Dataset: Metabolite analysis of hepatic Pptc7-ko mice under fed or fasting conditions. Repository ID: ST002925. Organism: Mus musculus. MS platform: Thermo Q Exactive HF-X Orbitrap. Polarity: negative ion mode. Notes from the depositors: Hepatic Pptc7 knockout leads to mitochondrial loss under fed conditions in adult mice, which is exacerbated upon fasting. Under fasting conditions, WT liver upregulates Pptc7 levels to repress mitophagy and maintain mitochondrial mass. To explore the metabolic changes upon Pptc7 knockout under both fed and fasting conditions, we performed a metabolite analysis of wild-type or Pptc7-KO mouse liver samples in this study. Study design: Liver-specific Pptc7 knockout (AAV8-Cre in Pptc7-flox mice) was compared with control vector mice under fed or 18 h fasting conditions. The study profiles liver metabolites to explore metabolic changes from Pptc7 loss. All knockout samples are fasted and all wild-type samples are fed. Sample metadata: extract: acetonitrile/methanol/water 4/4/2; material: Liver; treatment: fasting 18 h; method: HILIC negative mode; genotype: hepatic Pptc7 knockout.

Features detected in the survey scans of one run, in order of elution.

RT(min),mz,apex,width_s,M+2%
0.43,493.263,2.2e6,3,-
0.43,551.305,1.7e6,2,-
0.43,509.257,1.1e6,2,-
0.43,238.072,1.0e6,4,-
0.43,154.876,5.4e5,3,-
0.44,486.284,3.5e6,5,-
0.44,491.320,3.5e6,2,-
0.44,328.053,2.8e6,2,-
0.44,550.282,2.4e6,2,-
0.44,279.163,2.3e6,2,-
0.44,244.897,2.1e6,22,-
0.44,391.177,2.0e6,2,-
0.44,375.182,1.3e6,3,-
0.44,323.189,6.1e5,2,-
0.44,394.151,1.8e6,2,-
0.44,435.204,1.4e6,2,-
0.44,224.056,1.3e6,2,-
0.44,217.878,7.5e5,5,-
0.45,312.094,4.9e6,3,-
0.45,254.961,4.8e6,5,-
0.45,312.077,4.2e6,3,-
0.45,469.284,4.1e6,2,-
0.45,486.326,3.5e6,2,-
0.45,512.341,3.3e6,2,-
0.45,335.059,2.1e6,2,-
0.45,437.257,2.0e6,2,-
0.45,699.520,1.6e6,2,-
0.45,460.311,1.3e6,2,-
0.45,167.931,1.3e6,4,-
0.45,148.969,9.9e5,31,-
0.46,521.265,4.0e6,3,-
0.46,695.312,3.9e6,2,-
0.46,313.079,3.5e6,4,-
0.46,602.482,2.7e6,3,-
0.46,279.127,2.7e6,2,-
0.46,479.283,2.3e6,4,-
0.46,675.521,2.3e6,3,-
0.46,483.315,2.0e6,2,-
0.46,509.330,2.0e6,5,-
0.46,209.085,2.0e6,2,-
0.46,651.521,2.0e6,2,-
0.46,677.535,1.8e6,3,-
0.46,315.927,1.3e6,30,-
0.46,522.323,1.3e6,2,-
0.46,495.315,1.2e6,2,-
0.46,504.275,9.3e5,2,-
0.46,224.027,6.7e5,4,-
0.46,147.962,5.6e5,29,-
0.47,506.291,4.1e6,3,-
0.47,588.431,3.9e6,2,-
0.47,493.153,3.1e6,3,-
0.47,475.321,2.9e6,2,-
0.47,162.981,2.6e6,30,-
0.47,209.948,1.6e6,3,-
0.47,473.306,1.6e6,2,-
0.47,183.011,1.1e6,2,-
0.47,149.009,9.4e5,3,-
0.47,166.040,7.6e5,2,-
0.48,529.305,4.1e6,2,-
0.48,402.232,3.9e6,2,-
0.48,235.953,3.5e6,29,-
0.48,319.230,2.9e6,4,-
0.48,91.021,2.7e6,3,-
0.48,247.170,2.1e6,2,-
0.48,337.185,1.9e6,3,-
0.48,640.399,1.4e6,2,-
0.48,433.203,1.2e6,3,-
0.48,449.276,1.1e6,4,-
0.48,287.994,8.6e5,6,-
0.48,276.943,7.4e5,29,-
0.49,590.445,4.8e6,2,-
0.49,358.168,4.7e6,2,-
0.49,236.096,3.8e6,2,-
0.49,358.212,3.6e6,2,-
0.49,361.187,3.4e6,2,-
0.49,374.723,3.4e6,2,-
0.49,281.142,3.2e6,3,-
0.49,214.126,3.0e6,2,-
0.49,420.249,2.6e6,2,-
0.49,135.970,2.6e6,35,-
0.49,489.277,2.5e6,2,-
0.49,289.178,2.3e6,2,-
0.49,317.154,2.3e6,2,-
0.49,495.278,2.1e6,3,-
0.49,567.300,2.0e6,2,-
0.49,709.609,1.6e6,2,-
0.49,464.273,1.5e6,4,-
0.49,706.635,1.5e6,2,-
0.49,336.964,1.1e6,4,-
0.49,646.613,1.0e6,2,-
0.49,299.026,7.1e5,2,-
0.49,255.960,5.5e5,5,-
0.50,750.407,3.2e6,3,-
0.50,630.482,1.6e6,5,-
0.50,167.143,1.4e6,2,-
0.50,240.059,1.3e6,4,-
0.50,225.025,1.0e6,4,-
0.50,316.924,1.0e6,30,-
0.50,599.500,1.0e6,2,-
0.50,117.928,8.4e5,30,-
0.50,111.019,8.2e5,4,-
0.50,171.102,7.0e5,4,-
0.50,665.214,4.2e6,2,-
0.50,84.950,3.3e6,33,-
0.50,268.032,3.0e6,4,-
0.50,367.284,2.7e6,3,-
0.50,107.049,2.4e6,4,-
0.50,96.959,2.4e6,4,-
0.50,134.006,2.3e6,3,-
0.50,290.278,1.4e6,2,-
0.50,268.014,1.2e6,3,-
0.50,204.981,1.2e6,3,-
0.50,272.057,1.1e6,2,-
0.50,167.037,8.2e5,4,-
0.50,121.028,7.3e5,4,-
0.51,252.037,4.5e6,3,-
0.51,448.273,4.0e6,4,-
0.51,273.967,3.7e6,2,-
0.51,606.383,3.6e6,2,-
0.51,339.253,3.5e6,2,-
0.51,300.878,1.9e6,3,-
0.51,301.552,1.4e6,3,-
0.51,511.346,1.3e6,2,-
0.51,659.520,1.1e6,2,-
0.51,128.071,8.7e5,2,-
0.51,163.075,8.5e5,2,-
0.52,414.268,4.9e6,3,-
0.52,302.890,3.3e6,2,-
0.52,414.232,3.1e6,2,-
0.52,361.236,2.9e6,5,-
0.52,303.571,2.3e6,2,-
0.52,158.938,1.6e6,34,-
0.52,507.190,1.4e6,2,-
0.53,269.248,5.0e6,2,-
0.53,351.220,4.6e6,3,-
0.53,318.011,3.6e6,2,-
0.53,317.212,3.3e6,3,-
0.53,250.075,8.8e5,3,-
0.54,398.200,4.7e6,2,-
0.54,380.189,4.5e6,2,-
0.54,241.217,4.1e6,2,-
0.54,375.221,4.1e6,3,-
0.54,193.086,3.5e6,2,-
0.54,513.288,3.0e6,5,-
0.54,406.205,3.0e6,2,-
0.54,559.472,2.2e6,3,-
0.54,79.956,1.5e6,5,-
0.55,247.170,4.2e6,2,-
0.55,557.457,3.0e6,3,-
0.55,395.292,2.5e6,4,-
0.56,405.228,5.0e6,4,-
0.56,152.977,3.9e6,2,-
0.56,93.033,2.5e6,3,-
0.56,98.948,2.2e6,3,-
0.56,459.201,2.0e6,4,-
0.56,171.138,1.7e6,4,-
0.56,511.273,1.4e6,7,-
0.56,302.143,3.7e6,2,-
0.56,112.432,2.4e6,2,-
0.56,113.542,1.6e6,2,-
0.57,368.154,4.3e6,2,-
0.57,370.169,3.4e6,2,-
0.57,529.284,2.7e6,3,-
0.57,722.507,1.6e6,2,-
0.57,143.107,1.2e6,2,-
0.58,257.175,5.0e6,2,-
0.58,243.196,4.5e6,2,-
0.58,215.165,3.7e6,2,-
0.58,371.244,3.6e6,2,-
0.58,283.191,3.3e6,2,-
0.58,185.117,3.2e6,2,-
0.58,503.265,3.2e6,2,-
0.58,267.196,2.9e6,2,-
0.58,253.144,2.5e6,2,-
0.58,255.160,2.4e6,5,-
0.58,293.212,2.4e6,3,-
0.58,313.238,2.3e6,2,-
0.58,253.181,2.2e6,2,-
0.58,373.259,1.6e6,2,-
0.58,345.207,1.4e6,2,-
0.58,541.226,1.4e6,2,-
0.58,183.102,1.4e6,2,-
0.59,361.202,2.5e6,3,-
0.59,163.060,1.7e6,3,-
0.59,415.234,7.5e5,3,-
0.59,198.113,7.2e5,4,-
0.59,270.171,6.5e5,2,-
0.59,340.140,6.2e5,3,-
0.60,599.320,2.2e6,3,-
0.60,434.265,2.0e6,4,-
0.60,123.901,1.6e6,10,-
0.60,595.288,7.7e5,2,-
0.60,376.251,5.6e5,3,-
0.60,612.261,5.6e5,4,-
0.61,411.127,2.6e6,3,-
0.61,217.002,2.1e6,4,-
0.61,201.025,1.4e6,4,-
0.61,235.973,1.2e6,4,-
0.61,489.241,9.9e5,7,-
0.61,475.194,9.5e5,3,-
0.61,678.291,8.2e5,4,-
0.61,431.228,6.7e5,6,-
0.61,120.037,6.2e5,59,-
0.61,125.899,5.6e5,2,-
0.61,244.155,5.2e5,6,-
0.62,156.990,4.5e6,6,-
0.62,101.001,1.4e6,9,-
0.62,201.918,8.8e5,3,-
0.62,146.907,7.7e5,4,-
0.62,166.993,6.0e5,5,-
0.62,74.024,5.2e5,5,-
0.63,124.001,3.5e6,5,-
0.63,223.019,3.4e6,4,-
0.63,73.028,1.3e6,15,-
0.63,286.951,1.0e6,4,-
0.63,488.238,4.1e6,6,-
0.63,113.063,1.6e6,2,-
0.63,305.023,1.3e6,5,-
0.63,599.262,9.0e5,4,-
0.63,127.000,8.7e5,4,-
0.63,276.991,7.6e5,5,-
0.63,409.236,6.3e5,5,-
0.63,116.971,5.8e5,38,-
0.64,806.498,4.6e6,4,28
0.64,169.017,4.3e6,6,-
0.64,810.529,4.3e6,4,19
0.64,740.523,3.9e6,7,-
0.64,857.518,3.6e6,4,-
0.64,82.953,3.2e6,2,-
0.64,844.511,2.5e6,4,28
0.64,742.539,2.4e6,5,-
0.64,747.519,2.2e6,4,-
0.64,337.236,2.2e6,5,-
0.64,760.492,2.1e6,6,-
0.64,883.534,1.9e6,4,-
0.64,736.490,1.7e6,5,-
0.64,782.498,1.7e6,4,-
0.64,208.934,1.7e6,5,-
0.64,856.510,1.6e6,4,-
0.64,861.548,1.3e6,3,-
0.64,832.512,1.1e6,4,-
0.64,333.111,1.1e6,4,-
0.64,820.513,1.1e6,4,-
0.64,848.542,1.0e6,4,-
0.64,103.976,1.0e6,7,-
0.64,313.931,9.3e5,3,-
0.64,360.129,8.8e5,5,-
0.64,186.113,7.8e5,6,-
0.64,722.512,7.6e5,6,-
0.64,822.525,6.7e5,4,-
0.64,967.552,6.3e5,4,-
0.64,286.912,6.0e5,4,-
0.64,870.526,5.9e5,7,-
0.64,108.995,5.9e5,8,-
0.64,872.539,5.8e5,4,-
0.64,228.204,5.6e5,5,-
0.64,365.233,5.5e5,6,-
0.64,830.494,5.2e5,5,-
0.65,188.986,2.9e6,3,-
0.65,235.953,2.8e6,10,-
0.65,833.517,2.2e6,4,-
0.65,859.531,1.6e6,4,-
0.65,186.973,1.1e6,4,-
0.65,723.480,1.1e6,6,-
0.65,101.933,6.2e5,10,-
0.65,335.108,5.4e5,5,-
0.66,246.940,9.4e5,7,-
0.66,115.919,8.1e5,10,-
0.66,712.492,7.8e5,6,-
0.66,210.931,7.2e5,5,-
0.67,82.953,3.6e6,3,-
0.67,432.220,1.5e6,5,-
0.67,786.506,1.3e6,6,-
0.67,761.495,1.2e6,4,-
0.67,434.237,1.0e6,4,-
0.67,375.220,9.7e5,11,-
0.67,737.495,9.3e5,7,-
0.67,828.479,8.2e5,4,-
0.67,330.963,6.8e5,8,-
0.67,195.991,5.5e5,8,-
0.68,388.253,1.3e6,5,-
0.68,112.431,5.9e5,6,-
0.68,113.542,5.6e5,5,-
0.69,114.935,1.1e6,4,-
0.70,386.237,2.3e6,5,-
0.70,157.123,8.4e5,4,-
0.70,113.280,1.8e6,5,-
0.70,112.690,1.8e6,5,-
0.70,362.237,1.4e6,4,-
0.70,358.206,1.3e6,4,-
0.70,360.221,1.3e6,4,-
0.70,384.221,9.6e5,3,-
0.70,113.279,9.3e5,7,-
0.70,112.692,9.0e5,4,-
0.70,172.940,6.4e5,4,-
0.70,112.627,6.3e5,4,-
0.70,210.962,6.0e5,9,-
0.71,130.943,4.8e6,10,-
0.71,213.963,3.3e6,4,-
0.71,627.499,2.3e6,3,-
0.71,354.174,2.1e6,4,-
0.71,356.190,1.2e6,5,-
0.71,134.894,1.0e6,6,-
0.71,377.236,7.7e5,12,-
0.72,100.933,4.8e6,10,-
0.72,135.970,3.0e6,31,-
0.72,332.190,2.9e6,4,-
0.72,330.174,2.6e6,4,-
0.72,271.228,2.1e6,4,-
0.72,334.206,7.7e5,4,-
0.72,131.943,5.4e5,9,-
0.73,103.920,1.2e6,3,-
0.73,212.005,9.6e5,5,-
0.73,143.107,8.0e5,4,-
0.73,352.159,5.6e5,3,-
0.73,107.919,5.4e5,2,-
0.73,344.153,5.4e5,7,-
0.74,202.054,2.4e6,4,-
0.74,113.061,2.3e6,2,-
0.74,337.039,1.8e6,5,-
0.74,306.174,8.9e5,4,-
0.74,328.159,8.7e5,4,-
0.74,372.185,8.0e5,4,-
0.74,202.985,5.6e5,3,-
0.75,736.522,2.6e6,3,-
0.75,304.159,2.1e6,4,-
0.75,267.196,6.1e5,5,-
0.76,243.196,1.6e6,4,-
0.76,129.091,5.5e5,5,-
0.77,260.023,3.6e6,3,-
0.77,353.033,2.7e6,3,-
0.77,437.240,1.2e6,10,-
0.77,313.238,6.3e5,6,-
0.77,158.951,5.8e5,4,-
0.77,302.143,5.4e5,5,-
0.77,278.143,5.4e5,5,-
0.78,156.945,4.1e6,4,-
0.78,182.045,2.0e6,5,-
0.78,241.181,1.4e6,5,-
0.78,115.075,7.7e5,8,-
0.78,257.990,6.3e5,7,-
0.78,346.169,5.5e5,12,-
0.78,316.122,5.3e5,5,-
0.79,293.176,3.0e6,3,-
0.79,91.029,1.0e6,18,-
0.79,332.154,9.7e5,4,-
0.79,215.165,8.7e5,6,-
0.79,285.207,8.6e5,8,-
0.79,228.070,8.2e5,3,-
0.79,221.154,7.5e5,5,-
0.79,494.294,7.3e5,5,-
0.79,276.127,6.8e5,3,-
0.79,499.308,5.9e5,3,-
0.80,173.957,2.7e6,50,-
0.80,85.003,2.2e6,22,-
0.80,127.014,1.2e6,4,-
0.80,236.105,9.5e5,3,-
0.80,103.039,5.9e5,10,-
0.80,130.956,5.8e5,17,-
0.81,188.038,1.5e6,5,-
0.81,101.023,8.9e5,6,-
0.81,157.086,8.1e5,31,-
0.81,84.950,3.3e6,14,-
0.81,171.102,1.8e6,18,-
0.81,158.938,1.3e6,7,-
0.81,501.322,9.3e5,4,-
0.81,817.503,8.6e5,5,-
0.81,819.517,7.0e5,5,-
0.81,492.279,6.8e5,5,-
0.81,207.012,5.7e5,4,-
0.81,287.994,5.6e5,11,-
0.82,232.979,3.7e6,56,-
0.82,174.954,1.8e6,45,-
0.82,476.247,1.8e6,5,-
0.82,267.160,1.5e6,12,-
0.82,305.023,1.2e6,11,-
0.82,396.930,8.6e5,58,-
0.82,248.939,5.8e5,3,-
0.82,356.103,5.5e5,15,-
0.82,276.943,5.3e5,48,-
0.82,143.020,5.2e5,35,-
0.83,414.887,1.1e6,52,19
0.83,474.232,7.9e5,5,-
0.83,250.112,7.1e5,4,-
0.84,254.961,2.6e6,52,-
0.84,253.144,9.7e5,18,-
0.84,769.502,9.0e5,4,-
0.84,293.063,8.1e5,7,-
0.84,773.533,5.7e5,4,-
0.85,771.517,1.2e6,4,-
0.86,137.023,2.3e6,9,-
0.86,253.017,6.1e5,3,-
0.87,142.952,3.9e6,3,-
0.87,138.940,2.9e6,2,-
0.87,178.880,2.7e6,5,-
0.87,193.950,1.1e6,4,-
0.87,180.878,1.0e6,5,-
0.87,139.978,8.1e5,4,-
0.87,83.024,6.4e5,11,-
0.88,157.900,1.8e6,4,-
